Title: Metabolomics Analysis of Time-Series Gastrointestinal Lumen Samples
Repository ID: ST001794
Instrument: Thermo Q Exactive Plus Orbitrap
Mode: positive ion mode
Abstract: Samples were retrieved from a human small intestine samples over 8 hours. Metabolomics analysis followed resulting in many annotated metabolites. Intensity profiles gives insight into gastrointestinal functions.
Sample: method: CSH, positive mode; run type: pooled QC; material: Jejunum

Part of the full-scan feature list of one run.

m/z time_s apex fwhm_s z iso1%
213.229 757 1.9e5 8 - -
480.843 758 2.0e5 6 - -
447.906 758 1.6e5 3 - -
548.830 758 2.0e5 7 - -
180.160 758 1.4e5 2 - -
125.108 759 9.6e5 7 - -
481.255 759 1.8e5 2 - -
130.153 759 1.6e5 4 - -
600.848 759 1.6e5 6 - -
214.036 759 6.0e5 3 - -
153.139 760 6.0e5 40 - -
211.194 760 5.5e5 41 - -
598.851 760 3.6e5 17 - -
318.242 760 3.3e5 18 1 14
422.884 760 2.9e5 20 - -
167.155 760 2.8e5 16 - -
243.943 760 1.9e5 8 - -
750.797 760 1.6e5 3 - -
214.145 761 7.9e5 10 - -
449.339 761 6.0e5 17 1 27
692.838 761 5.2e5 8 - -
556.862 761 4.8e5 18 - -
214.071 761 2.9e5 6 - -
786.837 761 1.8e5 3 - -
558.860 761 1.6e5 2 - -
694.835 761 1.6e5 4 - -
744.854 761 4.9e5 3 1 9
760.825 761 4.4e5 6 - -
624.850 761 3.9e5 11 - -
880.830 761 3.6e5 3 - -
896.802 761 3.4e5 3 - -
828.814 761 3.1e5 2 - -
803.546 761 2.0e5 3 - -
854.825 761 1.9e5 3 - -
964.790 761 1.9e5 2 - -
718.849 761 1.8e5 3 - -
812.841 761 1.8e5 2 - -
762.823 761 1.5e5 2 - -
159.027 761 1.4e5 11 - -
217.105 761 6.3e5 4 - -
178.135 761 5.3e5 3 - -
1016.805 761 2.5e5 2 - -
689.867 761 2.5e5 2 - -
697.853 761 2.4e5 2 - -
799.835 761 2.3e5 2 - -
663.859 761 2.2e5 2 - -
1032.777 761 1.7e5 2 - -
621.879 761 1.6e5 2 - -
757.855 761 1.6e5 2 - -
1100.766 761 1.5e5 1 - -
974.818 762 1.1e6 2 - -
158.965 762 9.3e5 3 - -
804.848 762 8.9e5 3 - -
1042.806 762 8.5e5 2 - -
668.873 762 8.3e5 2 - -
294.940 762 7.9e5 8 - -
429.242 762 7.3e5 3 1 26
1110.794 762 6.5e5 1 - -
173.079 762 4.6e5 7 - -
1246.767 762 4.1e5 1 - -
600.885 762 3.7e5 2 - -
825.844 762 3.3e5 2 - -
178.123 762 2.9e5 2 - -
194.130 762 2.6e5 2 - -
948.818 762 2.5e5 2 - -
791.847 762 2.1e5 1 - -
242.926 762 1.5e5 4 - -
242.122 762 1.0e6 3 - -
300.146 762 1.0e6 3 - -
214.149 762 7.4e5 9 - -
258.099 762 4.9e5 3 - -
187.058 762 4.8e5 4 1 11
692.921 762 4.4e5 2 - -
142.004 762 3.9e5 13 - -
140.069 762 3.3e5 4 - -
218.152 762 2.5e5 4 - -
808.832 762 2.2e5 6 - -
138.128 762 1.8e5 8 - -
284.995 763 6.5e5 2 - -
488.958 763 6.4e5 2 - -
556.946 763 5.8e5 2 - -
420.970 763 5.3e5 2 - -
624.933 763 4.1e5 3 - -
760.908 763 3.4e5 2 - -
536.880 763 3.3e5 2 - -
604.868 763 3.0e5 2 - -
160.182 763 1.7e5 2 - -
302.142 763 1.7e5 3 - -
734.909 763 1.7e5 3 - -
876.818 763 1.5e5 3 - -
198.957 763 7.0e5 2 - -
128.954 763 6.4e5 2 - -
214.030 763 5.4e5 3 - -
264.929 763 5.3e5 2 - -
400.905 763 4.0e5 2 - -
252.047 763 3.7e5 13 - -
332.917 763 2.7e5 2 - -
172.207 764 5.1e5 2 - -
468.892 764 3.9e5 2 - -
672.856 764 3.5e5 2 - -
